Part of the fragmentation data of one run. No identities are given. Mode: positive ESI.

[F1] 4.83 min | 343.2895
86.1038   100 / 184.0770   79 / 125.0063   53 / 264.2703   42 /
98.9942   23 / 341.3599   17 / 82.0740   15 / 88.0836   13 /
77.0475   11 / 81.0777   11 / 95.0796   11 / 91.0627   10 /
184.0488   10 / 155.1114   10 / 341.2636   10 / 81.0636   10 /
83.0759   10 / 96.0839   9 / 185.0848   9 / 136.1163   8 /
250.2730   7 / 93.0740   7 / 94.8736   7 / 324.3272   7 /
262.2620   6 / 313.3299   6 / 341.7299   6

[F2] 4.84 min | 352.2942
184.0783   100 / 125.0061   66 / 264.2718   64 / 86.1033   43 /
98.9921   26 / 82.0710   16 / 265.2791   16 / 96.0843   10 /
119.0693   7 / 104.1114   6 / 185.0759   6 / 81.0777   5 /
95.0927   4 / 256.2653   4 / 266.2766   4 / 83.0726   4 /
87.1070   3 / 184.0286   3 / 122.1014   3 / 220.2117   3 /
105.1178   3 / 105.0740   3 / 124.9779   3 / 126.0121   3 /
142.9951   3 / 80.0587   3 / 266.8058   3 / 168.1998   2

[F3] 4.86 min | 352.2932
184.0774   100 / 264.2720   56 / 125.0058   52 / 86.1037   26 /
98.9913   20 / 82.0729   14 / 265.2733   10 / 143.0154   7 /
95.0788   4 / 83.0732   4 / 126.0114   4 / 117.0005   4 /
81.0759   3 / 96.0877   3 / 81.0651   3 / 94.0688   3 /
79.0599   2 / 135.1248   2 / 148.1466   2

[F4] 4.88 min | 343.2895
184.0769   100 / 125.0052   50 / 264.2716   47 / 86.1033   43 /
98.9899   15 / 94.0738   11 / 81.0654   10 / 83.0896   9 /
186.1109   8 / 81.0771   8 / 96.0894   8 / 83.0801   7 /
109.1042   6 / 264.2387   6 / 82.0728   5

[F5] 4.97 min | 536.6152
536.6157   100 / 250.2565   10 / 284.3334   7 / 285.3404   2 /
85.1078   2 / 268.2674   2 / 82.0742   2 / 238.2604   2 /
123.1200   1 / 270.3140   1 / 534.6057   1 / 282.2707   1 /
81.0792   1 / 239.2557   1 / 282.3275   1 / 79.0609   1 /
102.9508   1 / 95.0930   1 / 95.0837   1 / 285.2930   1 /
108.0845   1 / 256.3019   1 / 109.1060   1 / 264.2698   1 /
508.0148   1 / 533.5894   1 / 107.0897   1 / 203.9866   1

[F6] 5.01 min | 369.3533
95.0927   100 / 81.0772   92 / 105.0759   64 / 161.1384   57 /
107.0911   55 / 119.0933   54 / 93.0771   53 / 91.0616   52 /
147.1227   45 / 79.0621   43 / 109.1074   42 / 121.1065   36 /
83.0926   31 / 133.1086   28 / 135.1221   27 / 117.0773   22 /
149.1360   20 / 148.1263   15 / 215.1821   13 / 175.1537   12 /
97.1084   11 / 145.1037   9 / 123.1188   9 / 189.1658   9 /
157.1083   8 / 162.1421   8 / 96.0964   8 / 110.1078   8

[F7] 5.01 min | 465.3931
465.3944   100 / 243.3020   26 / 85.1114   21 / 291.2946   19 /
390.2609   18 / 299.0672   18 / 96.1009   15 / 392.3883   11 /
91.0641   10 / 109.1090   10 / 105.0766   9 / 157.1068   9 /
225.0436   9 / 423.3237   9 / 77.0461   8 / 302.0260   7 /
322.3511   7 / 401.4066   6 / 163.0351   5 / 258.1228   5

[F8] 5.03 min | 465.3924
465.3962   100 / 79.0606   26 / 85.1052   25 / 242.2806   24 /
312.3262   22 / 187.0071   21 / 380.8140   19 / 225.0505   17 /
353.7918   17 / 264.2731   15 / 448.4178   15 / 353.2604   13 /
141.0607   12

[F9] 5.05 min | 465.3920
465.3907   100 / 80.0676   49 / 92.1052   43 / 462.3181   41 /
152.0401   38 / 125.0061   36 / 252.1650   34 / 283.0301   34 /
360.9055   34 / 95.0913   30 / 200.2074   30 / 227.0254   30 /
107.0936   27 / 352.2085   27 / 301.0499   24 / 299.0658   23 /
448.4370   19

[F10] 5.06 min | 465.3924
465.3878   100 / 308.7702   13 / 240.2617   11 / 181.0253   10 /
393.0238   10 / 85.1101   9 / 131.0871   9 / 190.9911   9 /
404.1828   9 / 136.0630   8 / 242.2921   7 / 259.2494   7 /
166.1286   7 / 281.0125   6 / 419.3550   6 / 308.3248   5

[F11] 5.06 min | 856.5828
184.0778   100 / 86.1036   19 / 125.0054   16 / 185.0817   6 /
856.5825   2

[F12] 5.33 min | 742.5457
184.0777   100 / 86.1037   24 / 125.0055   19 / 95.0925   6 /
81.0774   6 / 601.5178   6 / 185.0815   6 / 93.0763   5 /
79.0622   4 / 602.5231   3 / 599.5056   2 / 91.0615   2 /
98.9917   2 / 83.0932   2

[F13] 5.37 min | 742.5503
184.0783   100 / 125.0055   21 / 86.1039   19 / 81.0770   6 /
601.5222   6 / 185.0817   6 / 599.5088   3 / 95.0909   3 /
602.5206   3 / 83.0938   3 / 79.0620   3 / 120.9705   2 /
121.1079   2 / 91.0601   2

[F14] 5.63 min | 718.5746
184.0779   100 / 86.1037   24 / 125.0056   18 / 185.0815   5 /
104.1138   3

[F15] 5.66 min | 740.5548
184.0778   100 / 86.1037   29 / 125.0053   17 / 185.0803   6 /
146.9870   3 / 681.4857   2 / 81.0772   2 / 740.5547   2

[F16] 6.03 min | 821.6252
184.0783   100 / 86.1040   23 / 125.0058   13 / 185.0805   6 /
146.9864   5 / 104.1133   3

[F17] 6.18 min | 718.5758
184.0782   100 / 86.1042   22 / 125.0069   19 / 185.0822   4 /
718.5745   4 / 104.1148   3 / 577.5208   3

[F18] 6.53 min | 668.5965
264.2730   100 / 668.5975   76 / 236.2409   42 / 265.2757   20 /
252.2738   20 / 82.0722   16 / 282.2812   12 / 81.0769   11 /
648.6337   9 / 79.0624   8 / 224.2408   8 / 254.2476   7 /
237.2464   7 / 665.5649   7 / 93.0775   7 / 83.0941   7 /
250.2634   6 / 253.2773   5 / 268.2682   4 / 97.1069   4 /
649.6298   4 / 600.5956   4 / 283.2872   4 / 238.2581   4 /
665.7703   4 / 300.2886   3 / 601.6176   3 / 481.3498   3

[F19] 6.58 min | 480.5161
480.5151   100 / 88.0825   19 / 256.2661   15 / 228.2332   12 /
102.1005   9 / 284.2991   5 / 339.2975   5 / 257.2642   4 /
83.0911   3 / 338.2774   3 / 89.0840   3 / 254.0281   3 /
478.5033   3 / 93.0812   3 / 86.0665   2 / 251.7279   2 /
98.0674   2 / 340.3625   2 / 81.0787   2 / 79.0628   2 /
174.1777   2 / 196.2095   2 / 82.0681   2 / 206.8839   2 /
98.1019   2 / 107.0893   2 / 271.1747   2 / 135.1192   2

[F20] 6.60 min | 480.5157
480.5147   100 / 256.2675   14 / 228.2337   12 / 88.0832   12 /
102.0980   9 / 284.2973   5 / 116.1142   4 / 478.5065   4 /
339.2927   3 / 95.0913   3 / 98.1094   2 / 257.2732   2 /
86.0678   2 / 97.0740   2 / 83.0936   2 / 81.0734   2 /
210.2242   2 / 85.0707   2 / 97.1080   2 / 89.0907   1 /
144.1470   1 / 79.0683   1 / 420.4690   1 / 182.1639   1 /
82.0726   1 / 110.1022   1 / 159.1631   1 / 121.1058   1

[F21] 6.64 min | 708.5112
184.0771   100 / 327.0793   69 / 495.2681   67 / 439.2057   51 /
383.1440   51 / 551.3267   46 / 607.3901   42 / 86.1042   34 /
496.2749   22 / 125.0050   21 / 663.4463   20 / 251.0483   18 /
147.1222   18 / 264.2731   18 / 608.3917   17 / 384.1488   16 /
664.4586   15 / 328.0863   14 / 440.2027   14 / 185.0808   13 /
552.3323   9 / 708.5092   9 / 282.2826   8 / 91.0617   8 /
307.1130   8 / 497.2780   6 / 98.9928   6 / 82.0731   5

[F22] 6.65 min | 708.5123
495.2678   100 / 327.0801   86 / 184.0782   82 / 439.2044   78 /
383.1426   63 / 607.3932   50 / 551.3310   49 / 663.4507   26 /
86.1026   26 / 440.2075   25 / 251.0490   25 / 496.2744   25 /
384.1437   21 / 125.0065   17 / 328.0858   17 / 552.3307   16 /
264.2730   15 / 608.3920   15 / 664.4552   14 / 147.1216   13 /
307.1111   10 / 185.0825   9 / 553.3381   7 / 363.1681   6 /
497.2682   5 / 186.0866   5 / 708.5161   4 / 82.0723   4

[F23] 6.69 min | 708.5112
327.0793   100 / 495.2675   91 / 439.2043   87 / 383.1425   82 /
551.3287   52 / 607.3918   52 / 251.0496   37 / 663.4529   35 /
496.2706   26 / 384.1457   20 / 440.2068   20 / 608.3962   19 /
184.0784   17 / 147.1221   17 / 328.0846   16 / 708.5123   16 /
552.3328   13 / 664.4599   11 / 307.1118   11 / 86.1032   8 /
91.0605   7 / 125.0063   5 / 497.2730   5 / 609.4033   4 /
264.2743   4 / 252.0525   4 / 553.3327   3 / 363.1712   3

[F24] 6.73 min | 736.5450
184.0776   100 / 86.1039   28 / 125.0053   14 / 185.0795   7 /
75.1074   3 / 104.1144   2

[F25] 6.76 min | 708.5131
327.0804   100 / 495.2678   90 / 383.1425   79 / 439.2055   78 /
551.3303   50 / 607.3932   49 / 251.0502   35 / 663.4555   32 /
496.2718   25 / 440.2083   19 / 384.1462   19 / 147.1219   18 /
608.3953   17 / 328.0844   17 / 708.5133   16 / 552.3349   15 /
664.4595   14 / 307.1121   9 / 91.0616   6 / 497.2739   6 /
184.0787   5 / 252.0541   4 / 363.1760   3 / 553.3371   3 /
609.4017   3 / 441.2134   3 / 385.1501   3 / 665.4583   2

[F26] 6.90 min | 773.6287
184.0781   100 / 86.1042   26 / 125.0061   16 / 185.0815   8 /
87.1078   2 / 104.1150   2

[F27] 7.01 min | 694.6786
264.2716   100 / 691.7914   27 / 265.2730   21 / 82.0720   20 /
282.2826   16 / 690.7872   14 / 252.2724   11 / 692.7880   10 /
95.0916   8 / 96.0869   5 / 250.2555   4 / 81.0775   4 /
79.0613   4 / 283.2845   4 / 83.0948   3 / 466.5392   3 /
262.2555   3 / 691.4540   3 / 95.0766   3 / 186.0817   3 /
125.0076   3 / 692.5973   2 / 107.0925   2 / 242.2834   2 /
691.7288   2 / 110.1027   2 / 251.2535   2 / 121.1072   2

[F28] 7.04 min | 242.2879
242.2876   100 / 95.0934   10 / 77.0042   9 / 111.0459   8 /
224.1611   6 / 93.0543   5 / 95.0233   5 / 207.1411   5 /
129.0548   5 / 153.0747   4

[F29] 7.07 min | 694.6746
264.2718   100 / 691.7881   45 / 690.7868   33 / 265.2744   23 /
282.2848   18 / 252.2733   11 / 692.7969   10 / 82.0739   9 /
95.0914   6 / 125.0101   5 / 79.0613   5 / 81.0787   5 /
96.0862   5 / 630.6254   5 / 87.0518   4 / 93.0765   4 /
691.4625   4 / 250.2571   4 / 266.2790   3 / 262.2534   3 /
83.0762   3 / 253.2756   3 / 184.0758   3 / 676.6569   3 /
264.2203   3 / 85.1055   3 / 97.1085   3 / 466.5382   3

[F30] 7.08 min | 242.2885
242.2867   100 / 223.1679   20 / 129.0510   19 / 95.0924   11 /
116.0626   11 / 115.0068   10 / 85.1101   9 / 134.0994   9 /
171.0795   9 / 145.0405   8 / 148.0605   8 / 162.1074   7 /
91.0628   5

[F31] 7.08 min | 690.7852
690.7881   100 / 264.2723   79 / 184.0778   18 / 265.2742   17 /
282.2828   13 / 82.0727   10 / 688.6199   10 / 252.2728   9 /
283.2843   9 / 466.5348   6 / 81.0774   4 / 438.5080   4 /
494.5695   4 / 250.2542   4 / 687.4446   4 / 85.1073   4 /
688.5820   3 / 240.2695   3 / 253.2751   3 / 125.0060   3 /
266.2841   3 / 236.2359   3 / 630.6223   3 / 628.5903   3 /
83.0778   3 / 121.1069   3 / 268.2633   3 / 467.5499   2

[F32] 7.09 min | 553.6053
508.5458   100 / 509.5474   40 / 256.2664   29 / 88.0828   13 /
81.0786   12 / 102.1001   10 / 285.3025   9 / 85.1073   8 /
87.0507   7 / 83.0913   7 / 551.6314   7 / 464.5158   6 /
284.3006   6 / 550.6266   6 / 86.1026   5 / 98.0700   5 /
498.5385   5 / 500.3679   4 / 82.0452   4 / 508.4586   4 /
516.5177   4 / 82.0787   4 / 158.1579   4 / 254.2771   4 /
507.4002   4 / 264.9461   3 / 282.2705   3 / 338.9582   3

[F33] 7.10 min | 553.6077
508.5498   100 / 509.5480   38 / 256.2673   30 / 550.6340   19 /
284.3014   16 / 88.0805   10 / 285.3007   10 / 282.3278   8 /
511.5621   7 / 510.5577   6 / 551.6386   6 / 225.0460   6 /
254.2505   5 / 267.0085   5 / 257.2731   4 / 120.0858   4 /
299.3182   4 / 102.0983   4 / 181.0491   4 / 254.2905   4 /
270.2883   4 / 300.3616   4 / 223.0119   4 / 326.3487   4 /
94.0744   3 / 193.1692   3 / 83.0903   3 / 253.2435   3

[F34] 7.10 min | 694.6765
264.2734   100 / 691.7896   25 / 690.7903   20 / 282.2827   15 /
265.2759   15 / 82.0733   10 / 252.2732   7 / 83.0921   6 /
692.7953   5 / 93.0767   4 / 184.0769   4 / 283.2821   3 /
79.0626   3 / 262.2556   3 / 95.0936   3 / 268.2656   3 /
438.4963   2 / 96.0846   2 / 107.0902   2 / 81.0763   2 /
250.2566   2 / 125.0051   2 / 466.5406   2

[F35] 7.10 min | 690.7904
690.7905   100 / 264.2729   98 / 265.2771   16 / 82.0737   15 /
688.6248   15 / 282.2855   15 / 184.0798   10 / 252.2721   7 /
96.0879   7 / 466.5349   5 / 687.4454   5 / 438.5067   4 /
97.1089   4 / 84.0873   4 / 464.5200   4 / 95.0953   4 /
125.0036   4 / 79.0603   3 / 236.2361   3 / 94.0750   3 /
85.1105   3 / 109.1071   3 / 185.0787   3 / 147.1234   3 /
688.4547   3 / 262.2609   3 / 250.2509   2 / 494.5519   2

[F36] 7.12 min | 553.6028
508.5471   100 / 509.5505   42 / 256.2683   14 / 284.2972   12 /
550.6284   11 / 102.0980   8 / 85.0599   5 / 197.1366   5 /
285.0088   5 / 285.2900   4 / 283.3264   3 / 225.0527   3 /
551.6207   3 / 282.3188   3 / 291.0903   3 / 282.2846   3 /
114.0999   3 / 167.1829   3 / 390.2830   2 / 82.0783   2 /
148.1205   2 / 522.4667   2 / 551.6586   2 / 88.0818   2 /
89.0690   2 / 93.0751   2 / 154.1481   2 / 507.9924   2

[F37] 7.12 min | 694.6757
264.2722   100 / 691.7921   53 / 690.7861   26 / 692.7952   21 /
282.2822   18 / 252.2707   17 / 265.2762   17 / 82.0737   13 /
81.0766   6 / 83.0948   5 / 96.0875   5 / 109.1066   5 /
262.2578   5 / 467.5411   4 / 79.0615   4 / 85.1072   4 /
93.0777   4 / 104.1162   4 / 80.0649   3 / 438.5094   3 /
95.0941   3 / 691.4659   3 / 86.1063   3 / 390.3779   3 /
266.2858   3 / 238.2753   3 / 184.0778   2 / 439.5103   2

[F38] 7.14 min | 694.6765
264.2716   100 / 691.7856   44 / 690.7820   37 / 265.2737   23 /
252.2713   18 / 82.0736   18 / 692.7922   10 / 282.2814   8 /
79.0626   7 / 184.0761   7 / 676.6626   7 / 250.2553   6 /
630.6237   6 / 262.2604   6 / 85.1086   5 / 95.0897   4 /
677.6661   4 / 691.4644   4 / 692.6010   3 / 466.5375   3 /
93.0775   3 / 266.2734   3 / 96.0925   3 / 284.3012   3 /
108.1006   3 / 243.2903   2 / 691.5031   2 / 632.6248   2

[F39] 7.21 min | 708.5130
495.2646   100 / 184.0776   57 / 439.2034   57 / 327.0811   56 /
607.3939   47 / 383.1411   41 / 551.3257   41 / 496.2657   32 /
251.0504   25 / 608.3959   22 / 264.2717   19 / 328.0824   18 /
552.3464   17 / 147.1212   14 / 663.4548   14 / 440.2079   13 /
384.1503   13 / 705.8149   13 / 704.7964   11 / 86.1069   11 /
95.0935   9 / 497.2731   8 / 251.2628   8 / 250.2549   8 /
691.6854   7 / 125.0054   7 / 553.3369   7 / 82.0726   7

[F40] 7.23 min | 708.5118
495.2708   100 / 184.0779   63 / 327.0811   55 / 439.2064   55 /
383.1373   39 / 551.3322   36 / 607.3969   28 / 264.2718   26 /
496.2729   25 / 663.4542   25 / 440.2070   22 / 251.0490   19 /
704.7974   18 / 552.3364   15 / 125.0050   13 / 608.3851   13 /
328.0829   13 / 384.1395   10 / 86.1024   10 / 82.0727   10 /
705.6563   9 / 147.1217   9 / 708.5125   9 / 250.2530   8 /
363.1769   8 / 91.0622   8 / 706.6186   8 / 705.8075   7

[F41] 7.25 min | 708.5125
495.2701   100 / 439.2017   97 / 607.3918   71 / 184.0790   68 /
496.2746   65 / 383.1440   52 / 327.0779   49 / 551.3277   37 /
440.2012   35 / 608.4039   27 / 552.3365   25 / 264.2752   24 /
705.8052   23 / 250.2493   22 / 663.4547   22 / 704.7965   21 /
251.0493   19 / 384.1475   15 / 307.1155   14 / 328.0789   14 /
125.0050   13 / 609.3912   9 / 135.1237   9 / 81.0785   9 /
87.0513   9 / 97.1068   9 / 82.0751   8 / 147.1276   8

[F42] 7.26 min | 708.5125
439.2046   100 / 495.2666   97 / 383.1406   72 / 327.0794   69 /
184.0777   55 / 551.3287   51 / 607.3918   42 / 663.4621   33 /
704.8038   32 / 664.4604   30 / 86.1037   26 / 440.2057   26 /
125.0049   26 / 496.2738   24 / 250.2565   22 / 264.2727   22 /
552.3421   22 / 608.3914   21 / 705.7966   19 / 384.1465   17 /
706.8098   14 / 91.0604   13 / 705.4877   12 / 705.4274   11 /
495.2173   11 / 252.0535   11 / 644.6080   10 / 251.0458   9

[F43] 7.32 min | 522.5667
522.5624   100 / 270.2806   20 / 520.5475   13 / 116.1124   7 /
256.2617   6 / 88.0828   6 / 102.0967   5 / 284.3015   4 /
91.0633   4 / 271.2965   4 / 97.1065   4 / 130.1258   4 /
285.2963   4 / 184.0787   3 / 114.1000   3 / 391.2031   3 /
514.4561   3 / 125.0636   3 / 383.2867   3 / 81.0816   3 /
128.1100   3 / 82.0707   2 / 162.0571   2 / 266.2896   2 /
336.1276   2 / 340.3628   2 / 79.0656   2 / 155.0213   2

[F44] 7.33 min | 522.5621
522.5603   100 / 520.5491   17 / 270.2808   9 / 102.0993   7 /
79.0643   7 / 88.0830   6 / 284.3008   6 / 256.2689   5 /
83.0831   3 / 172.1751   3 / 270.2213   3 / 85.1090   3 /
139.0814   3 / 437.1979   3 / 200.2085   3 / 116.1081   3 /
271.3179   3 / 109.1061   3 / 162.0200   3 / 88.0451   3 /
97.1053   3 / 144.1488   2 / 184.2144   2 / 225.0904   2 /
268.2049   2 / 353.3066   2 / 367.1913   2 / 218.9389   2

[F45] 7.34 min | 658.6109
658.6082   100 / 640.6091   48 / 641.6073   18 / 264.2731   16 /
383.1458   14 / 81.0754   14 / 252.2691   12 / 622.5912   11 /
134.1071   11 / 235.1607   10 / 461.8233   10 / 635.4464   10 /
250.2578   10 / 592.8776   10 / 656.4306   10 / 145.1052   10 /
86.0655   9 / 164.9343   9 / 380.3295   9 / 97.0910   9 /
157.1285   9 / 308.3335   9 / 94.0698   9 / 164.1591   9 /
495.2511   9 / 96.0890   8 / 253.2750   8 / 93.0777   8

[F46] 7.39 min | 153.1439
153.1425   100 / 81.0652   13 / 117.0598   9 / 126.0984   8 /
125.1150   8 / 107.0544   7

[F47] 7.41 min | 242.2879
242.2870   100 / 129.0564   25 / 147.1042   15 / 131.0315   12 /
113.0195   11 / 184.1058   11 / 196.1391   11 / 93.0600   11 /
151.0715   9 / 227.1433   9 / 115.0131   8 / 133.0218   8 /
145.0506   8 / 169.1786   8 / 77.0099   5

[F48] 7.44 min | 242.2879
242.2892   100 / 129.0547   14 / 223.1746   9 / 113.0234   9 /
95.0111   8 / 111.0412   6 / 122.1150   6

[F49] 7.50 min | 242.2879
242.2852   100 / 129.0539   25 / 132.0776   18 / 86.1141   14 /
113.0240   10 / 139.1254   10 / 172.0871   10 / 95.0895   5

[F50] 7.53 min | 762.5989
184.0771   100 / 86.1037   22 / 125.0050   15 / 185.0807   6 /
104.1134   4 / 120.9709   3 / 87.1069   3 / 762.5968   3

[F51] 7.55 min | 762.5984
184.0780   100 / 86.1035   28 / 125.0050   22 / 185.0818   8 /
146.9893   3 / 98.9902   2

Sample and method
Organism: Mus musculus
Acquired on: impact
Treatment: Leishmania major infection
Extract: organic (dichloromethane:methanol 3:1)
Time: 8 weeks post-infection
Material: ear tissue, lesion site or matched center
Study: Leishmania major ear infection Apr 2017
Accession: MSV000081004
